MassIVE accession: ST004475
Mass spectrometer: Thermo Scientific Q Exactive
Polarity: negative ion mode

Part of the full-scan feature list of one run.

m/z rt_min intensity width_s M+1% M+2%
159.939 1.06 2.8e5 7 - -
142.925 1.06 7.6e4 6 - -
158.941 1.06 4.2e4 4 - -
161.936 1.07 1.1e5 6 - -
143.916 1.09 8.6e4 5 - -
91.022 1.10 3.4e5 2 - -
865.502 1.11 8.0e4 5 - -
672.150 1.12 2.1e5 3 - -
746.168 1.12 1.3e5 3 - -
735.120 1.12 1.2e5 4 - -
671.107 1.13 2.7e5 4 - -
395.275 1.13 2.2e5 7 - -
598.130 1.13 2.0e5 5 49 -
117.929 1.13 1.7e5 19 - -
524.111 1.13 1.4e5 4 - -
484.305 1.13 1.2e5 3 - -
507.085 1.14 1.8e5 5 - -
417.598 1.14 1.8e5 6 - -
581.049 1.14 1.6e5 5 - -
433.140 1.14 1.4e5 6 - -
602.089 1.14 1.3e5 4 - -
621.110 1.14 1.3e5 3 - -
505.051 1.14 9.0e4 5 - -
525.111 1.14 8.2e4 3 - -
676.107 1.14 7.8e4 2 - -
685.123 1.14 7.0e4 3 - -
387.097 1.15 3.7e5 6 - -
461.348 1.15 3.4e5 6 35 -
150.009 1.15 3.0e5 7 - -
427.287 1.15 2.7e5 5 - -
205.160 1.15 1.8e5 6 - -
455.191 1.15 1.3e5 3 - -
557.098 1.15 1.2e5 3 - -
445.085 1.15 1.2e5 5 - -
457.226 1.15 1.1e5 5 - -
196.011 1.15 1.0e5 8 - -
93.019 1.15 1.0e5 2 - -
415.306 1.16 3.1e5 6 27 -
293.179 1.16 2.5e5 5 - -
479.070 1.16 2.5e5 4 - -
357.014 1.16 2.4e5 6 - -
167.020 1.16 2.4e5 5 - -
672.137 1.16 2.4e5 5 - -
543.082 1.16 2.3e5 5 - -
395.244 1.16 1.8e5 7 - -
493.085 1.16 1.8e5 3 - -
669.163 1.16 1.7e5 4 - -
236.096 1.16 1.5e5 7 - -
352.213 1.16 1.1e5 5 - -
456.182 1.16 9.3e4 5 - -
92.022 1.16 9.0e4 5 - -
317.072 1.16 8.0e4 4 - -
250.145 1.17 3.4e5 7 - -
507.030 1.17 3.4e5 5 33 -
433.012 1.17 3.3e5 5 - -
420.297 1.17 3.2e5 7 24 -
74.990 1.17 2.7e5 6 - -
353.200 1.17 2.5e5 3 - -
417.594 1.17 2.1e5 6 - -
390.540 1.17 1.9e5 5 - -
451.307 1.17 1.7e5 4 - -
394.281 1.17 1.4e5 6 - -
639.500 1.17 1.3e5 3 - -
429.073 1.17 1.3e5 2 - -
252.073 1.17 1.2e5 4 - -
653.301 1.17 1.2e5 4 - -
436.291 1.17 1.1e5 3 - -
282.995 1.17 1.0e5 5 - -
227.004 1.17 1.0e5 5 - -
437.291 1.17 9.5e4 4 - -
412.192 1.17 8.7e4 3 - -
243.053 1.17 8.2e4 3 - -
445.353 1.17 8.1e4 6 - -
426.291 1.17 7.6e4 2 - -
864.576 1.18 2.3e5 5 63 -
417.048 1.18 2.2e5 6 - -
319.231 1.18 2.1e5 3 - -
415.287 1.18 1.8e5 6 - -
413.291 1.18 1.8e5 6 - -
389.077 1.18 1.7e5 5 - -
413.272 1.18 1.5e5 6 - -
467.244 1.18 1.4e5 5 - -
226.007 1.18 1.4e5 10 - -
337.205 1.18 1.3e5 4 - -
438.244 1.18 1.0e5 5 - -
91.957 1.18 8.3e4 4 - -
375.248 1.19 3.1e5 6 - -
466.302 1.19 2.6e5 5 - -
243.069 1.19 2.5e5 5 - -
375.025 1.19 2.5e5 5 - -
432.221 1.19 2.2e5 3 - -
431.032 1.19 2.1e5 6 - -
655.421 1.19 2.1e5 7 54 -
249.150 1.19 1.8e5 6 - -
723.595 1.19 1.3e5 5 - -
273.127 1.20 2.7e5 3 - -
315.058 1.20 2.3e5 6 - -
405.286 1.20 2.3e5 3 - -
816.576 1.20 2.3e5 3 66 -
305.049 1.20 2.1e5 6 - -
309.280 1.20 2.1e5 3 - -
229.054 1.20 1.4e5 3 - -
449.043 1.20 1.4e5 5 - -
359.165 1.20 1.0e5 3 - -
448.174 1.20 9.7e4 2 - -
496.045 1.21 3.5e5 3 - -
433.050 1.21 3.1e5 3 - -
223.134 1.21 2.9e5 13 - -
297.280 1.21 2.4e5 3 - -
411.335 1.21 2.2e5 5 - -
443.247 1.21 2.0e5 6 - -
377.004 1.21 2.0e5 3 - -
358.994 1.21 2.0e5 4 - -
435.046 1.21 1.5e5 3 - -
363.202 1.21 1.2e5 10 - -
300.026 1.22 3.6e5 8 - -
412.065 1.22 3.3e5 3 - -
301.006 1.22 2.9e5 4 - -
486.080 1.22 2.6e5 2 - -
215.967 1.22 2.5e5 3 - -
339.290 1.22 2.2e5 3 - -
205.049 1.22 1.5e5 9 - -
341.306 1.22 1.3e5 3 - -
356.190 1.23 3.5e5 3 38 -
277.217 1.23 3.2e5 2 - -
578.346 1.23 3.1e5 3 - -
241.039 1.23 3.0e5 6 - -
354.174 1.23 2.8e5 2 - -
447.134 1.23 2.6e5 2 - -
221.155 1.23 2.5e5 10 - -
315.254 1.23 2.5e5 3 - -
248.080 1.23 2.3e5 3 - -
241.217 1.23 2.1e5 4 - -
313.275 1.23 2.0e5 2 - -
580.362 1.23 1.9e5 3 - -
391.198 1.23 1.9e5 12 - -
328.232 1.23 1.7e5 2 - -
375.202 1.23 1.4e5 12 - -
280.094 1.23 1.3e5 11 - -
379.197 1.23 9.6e4 8 - -
300.200 1.24 3.7e5 3 - -
313.238 1.24 3.5e5 4 - -
317.160 1.24 3.4e5 10 - -
213.150 1.24 3.4e5 9 - -
269.139 1.24 3.2e5 9 - -
272.169 1.24 3.0e5 3 - -
451.213 1.24 3.0e5 7 - -
191.180 1.24 2.8e5 2 - -
285.207 1.24 2.6e5 4 - -
309.171 1.24 2.6e5 7 - -
480.309 1.24 2.5e5 2 - -
253.144 1.24 2.4e5 9 - -
291.164 1.24 2.4e5 3 - -
315.145 1.24 2.3e5 7 - -
206.057 1.24 2.3e5 6 - -
311.223 1.24 2.2e5 3 - -
286.185 1.24 2.1e5 3 - -
328.159 1.24 2.0e5 2 - -
257.176 1.24 1.9e5 6 - -
271.119 1.24 1.9e5 8 - -
305.161 1.24 1.9e5 12 - -
514.284 1.24 1.8e5 4 - -
236.105 1.24 1.8e5 9 - -
287.150 1.24 1.6e5 9 - -
351.166 1.24 1.6e5 11 - -
365.182 1.24 1.5e5 5 - -
227.129 1.24 1.5e5 13 - -
365.118 1.24 1.5e5 9 - -
285.134 1.24 1.5e5 7 - -
180.034 1.24 1.5e5 11 - -
327.254 1.24 1.4e5 4 - -
229.144 1.24 1.4e5 13 - -
287.114 1.24 1.3e5 8 - -
261.134 1.24 1.3e5 13 - -
361.182 1.24 1.3e5 7 - -
207.139 1.24 1.2e5 10 - -
373.187 1.24 1.2e5 8 - -
283.191 1.24 1.2e5 5 - -
277.145 1.24 1.0e5 4 - -
153.092 1.24 1.0e5 13 - -
179.038 1.25 3.6e5 3 - -
201.113 1.25 3.3e5 8 - -
333.155 1.25 3.0e5 9 - -
331.176 1.25 2.7e5 5 - -
257.139 1.25 2.6e5 8 - -
349.187 1.25 2.6e5 7 - -
315.181 1.25 2.6e5 6 - -
347.171 1.25 2.4e5 7 - -
303.145 1.25 2.3e5 8 - -
239.129 1.25 2.3e5 8 - -
257.103 1.25 1.7e5 9 - -
329.161 1.25 1.6e5 5 - -
241.145 1.25 1.6e5 9 - -
307.140 1.25 1.6e5 6 - -
389.218 1.25 1.6e5 6 - -
243.160 1.25 1.4e5 7 - -
137.991 1.25 1.3e5 8 - -
216.106 1.25 1.3e5 7 - -
359.208 1.25 1.1e5 4 - -
197.082 1.25 1.0e5 11 - -
